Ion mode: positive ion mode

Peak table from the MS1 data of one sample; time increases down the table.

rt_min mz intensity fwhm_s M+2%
12.12 112.519 1.9e1 4 -
12.12 313.904 1.1e1 5 -
12.13 335.261 2.6e1 4 -
12.13 165.989 1.4e1 14 -
12.16 115.965 2.7e1 10 -
12.16 518.321 1.4e1 4 -
12.17 579.289 3.7e1 12 -
12.17 113.964 3.5e1 16 -
12.18 277.182 3.7e1 3 -
12.18 262.146 1.3e1 4 -
12.18 101.009 9.1e0 7 -
12.19 223.994 1.4e1 5 -
12.22 241.888 2.0e1 4 -
12.22 518.318 1.4e1 4 -
12.22 433.229 1.1e1 3 -
12.23 141.957 3.4e1 7 -
12.23 182.971 2.1e1 5 -
12.23 178.993 1.0e1 11 -
12.24 498.335 1.5e1 3 -
12.24 619.274 1.5e1 4 -
12.26 117.962 1.2e1 9 -
12.27 139.022 9.1e0 3 -
12.28 143.959 3.0e1 4 -
12.29 433.241 1.1e1 5 -
12.29 111.980 1.0e1 3 -
12.30 117.958 1.6e1 3 -
12.30 115.967 2.7e1 8 -
12.30 130.965 1.8e1 5 -
12.31 141.961 4.2e1 5 -
12.31 182.968 2.6e1 6 -
12.33 243.890 1.7e1 5 -
12.34 245.888 9.1e0 4 -
12.35 100.010 1.6e1 6 -
12.36 128.951 1.9e1 8 -
12.36 154.965 1.1e1 4 -
12.36 101.075 9.7e0 5 -
12.37 113.965 4.2e1 18 -
12.37 112.962 1.7e1 4 -
12.40 115.964 3.0e1 25 -
12.40 186.971 2.6e1 5 -
12.40 243.884 1.4e1 6 -
12.40 100.012 1.2e1 11 -
12.41 141.957 2.5e1 2 -
12.41 165.990 1.8e1 6 -
12.41 145.958 1.6e1 6 -
12.41 144.980 1.0e1 3 -
12.44 335.261 1.7e1 4 -
12.46 112.517 2.4e1 24 -
12.46 241.886 1.7e1 5 -
12.47 184.986 4.5e1 15 -
12.47 130.967 1.5e1 7 -
12.48 284.910 1.0e1 5 -
12.49 140.995 2.7e1 33 -
12.49 182.193 9.1e0 3 -
12.51 480.305 1.9e1 7 -
12.52 145.955 1.8e1 12 -
12.52 223.988 1.5e1 9 -
12.52 117.961 1.1e1 3 -
12.53 243.890 1.7e1 3 -
12.53 165.992 1.6e1 6 -
12.54 182.966 2.4e1 4 -
12.54 154.990 1.8e1 4 -
12.54 313.906 1.0e1 6 -
12.56 125.968 1.2e1 6 -
12.57 145.951 1.4e1 4 -
12.57 141.958 4.5e1 2 -
12.57 110.017 3.1e1 62 -
12.57 130.964 1.2e1 5 -
12.58 279.160 9.6e0 6 -
12.61 301.146 3.6e1 4 -
12.61 128.953 1.6e1 8 -
12.62 149.024 3.5e1 9 -
12.62 141.987 3.1e1 10 -
12.62 138.977 1.3e1 5 -
12.63 143.960 4.2e1 44 -
12.63 113.964 3.8e1 26 -
12.64 178.995 1.1e1 6 -
12.65 140.959 1.0e1 4 -
12.66 241.882 2.4e1 12 -
12.66 139.023 1.2e1 3 -
12.68 128.949 1.5e1 4 -
12.68 145.954 1.8e1 6 -
12.68 101.069 1.5e1 7 -
12.69 313.910 9.1e0 3 -
12.70 140.996 2.9e1 11 -
12.70 101.507 9.1e0 6 -
12.71 149.024 1.1e1 5 -
12.72 130.966 1.0e1 4 -
12.73 101.071 1.7e1 8 -
12.73 112.960 1.0e1 3 -
12.75 340.349 1.8e1 3 -
12.75 117.960 1.4e1 9 -
12.75 101.008 1.0e1 8 -
12.75 114.013 9.1e0 5 -
12.76 186.984 2.1e1 9 -
12.77 112.515 2.2e1 16 -
12.77 145.958 1.5e1 6 -
12.77 142.991 1.4e1 5 -
12.77 144.984 1.1e1 7 -
12.79 158.963 3.5e1 12 -
12.79 115.966 2.6e1 10 -
12.79 128.955 1.6e1 5 -
12.79 184.985 5.2e1 13 -
12.79 340.358 1.1e1 4 -
12.81 141.958 3.3e1 17 -
12.81 313.908 9.8e0 7 -
12.83 128.950 1.2e1 7 -
12.84 117.961 1.3e1 5 -
12.84 313.900 9.0e0 5 -
12.85 335.259 1.0e1 5 -
12.86 115.963 2.8e1 5 -
12.86 141.984 2.6e1 7 -
12.86 101.073 1.7e1 6 -
12.88 243.884 1.9e1 5 -
12.88 338.272 1.6e1 4 -
12.89 510.284 1.1e1 4 -
12.90 335.255 1.0e1 5 -
12.90 154.993 1.1e1 5 -
12.91 114.013 9.1e0 11 -
12.92 509.289 2.5e1 3 -
12.92 140.957 1.0e1 3 -
12.92 178.992 9.1e0 8 -
12.93 109.964 9.1e0 3 -
12.94 145.957 2.4e1 7 -
12.94 156.989 1.4e1 9 -
12.94 101.506 1.0e1 7 -
12.96 158.960 2.8e1 5 -
12.97 112.514 2.7e1 4 -
12.97 186.984 2.5e1 6 -
12.98 100.011 1.8e1 23 -
12.99 223.986 1.6e1 3 -
13.00 531.265 4.3e1 9 -
13.00 241.884 2.1e1 5 -
13.00 128.951 2.0e1 4 -
13.00 125.967 9.3e0 7 -
13.01 113.966 2.8e1 5 -
13.01 112.965 9.1e0 10 -
13.01 184.983 5.1e1 5 -
13.01 101.071 1.5e1 13 -
13.03 130.970 9.1e0 11 -
13.06 141.958 2.7e1 7 -
13.06 243.889 2.6e1 5 -
13.06 223.988 2.3e1 4 -
13.06 142.990 1.7e1 4 -
13.07 113.964 2.5e1 16 -
13.07 165.991 1.5e1 7 -
13.08 141.984 2.4e1 4 -
13.08 101.507 1.1e1 4 -
13.10 186.978 3.3e1 5 -
13.10 115.964 2.9e1 16 -
13.10 144.985 9.1e0 3 -
13.11 158.962 4.1e1 10 -
13.11 243.882 2.3e1 4 -
13.12 101.067 1.4e1 2 -
13.13 100.013 1.5e1 6 -
13.14 141.984 3.0e1 2 -
13.14 125.970 1.3e1 4 -
13.17 117.958 1.4e1 4 -
13.18 186.971 3.6e1 6 -
13.18 223.991 2.5e1 4 -
13.19 158.967 2.6e1 10 -
13.19 178.992 1.2e1 8 -
13.21 114.015 1.1e1 8 -
13.22 100.010 1.6e1 7 -
13.23 140.992 3.1e1 6 -
13.23 417.238 2.1e1 5 -
13.23 142.987 1.4e1 3 -
13.23 101.507 1.0e1 15 -
13.23 117.963 1.2e1 3 -
13.23 137.967 1.1e1 5 -
13.24 223.989 2.5e1 5 -
13.24 165.987 1.6e1 11 -
13.25 241.878 1.7e1 4 -
13.26 117.958 1.5e1 2 -
13.28 243.885 3.4e1 9 -
13.28 182.966 2.8e1 5 -
13.30 337.271 3.5e1 5 -
13.30 113.015 3.0e1 17 -
13.31 241.885 2.6e1 7 -
13.32 142.990 1.8e1 6 -
13.32 284.908 1.4e1 4 -
13.34 186.979 3.0e1 10 -
13.34 101.072 1.4e1 4 -
13.34 112.963 9.1e0 5 -
13.39 137.966 1.2e1 8 -
13.39 117.958 1.0e1 7 -
13.39 149.025 9.1e0 3 -
13.40 143.963 4.6e1 3 -
13.40 140.997 3.7e1 7 -
13.40 138.980 9.1e0 3 -
13.42 182.967 2.9e1 5 -
13.43 101.070 1.5e1 7 -
13.45 110.018 2.4e1 24 -
13.45 113.964 2.1e1 15 -
13.45 158.965 2.8e1 4 -
13.46 140.958 1.9e1 4 -
13.47 243.884 3.3e1 6 -
13.49 141.985 4.0e1 23 -
13.49 137.965 1.1e1 4 -
13.50 115.965 3.2e1 31 -
